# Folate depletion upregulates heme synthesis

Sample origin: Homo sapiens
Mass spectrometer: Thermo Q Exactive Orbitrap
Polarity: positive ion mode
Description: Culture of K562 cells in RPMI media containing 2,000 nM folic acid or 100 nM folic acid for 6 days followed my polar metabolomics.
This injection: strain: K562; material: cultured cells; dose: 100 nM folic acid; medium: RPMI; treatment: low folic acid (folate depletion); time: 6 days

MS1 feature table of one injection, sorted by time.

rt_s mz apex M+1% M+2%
224 285.108 2.4e5 - -
224 304.066 1.4e5 - -
224 280.103 1.3e5 - -
226 150.055 1.1e6 - -
226 211.072 9.1e5 - -
226 220.045 6.2e5 - -
226 150.113 5.3e5 - -
226 194.045 5.3e5 - -
226 303.082 4.9e5 - -
226 230.988 4.4e5 - -
226 258.061 3.6e5 - -
226 264.108 3.3e5 - -
226 284.077 3.3e5 - -
226 99.055 3.2e5 - -
226 412.109 3.2e5 - -
226 446.130 3.1e5 - -
226 440.141 2.7e5 - -
226 244.045 2.6e5 - -
226 308.134 2.6e5 - -
226 90.055 2.5e5 - -
226 223.072 2.4e5 - -
226 810.600 2.4e5 - -
226 375.090 2.3e5 - -
226 263.096 2.3e5 - -
226 286.056 2.3e5 - -
226 238.092 2.2e5 - -
226 331.064 2.0e5 - -
226 228.087 1.9e5 - -
226 353.098 1.6e5 - -
226 314.087 1.6e5 - -
226 357.093 1.5e5 - -
228 400.109 1.3e6 - -
228 156.066 7.5e5 - -
228 329.115 5.5e5 - -
228 107.061 5.3e5 - -
228 198.040 3.8e5 - -
228 257.113 3.6e5 - -
228 165.066 3.4e5 - -
228 228.062 3.4e5 - -
228 118.050 3.1e5 - -
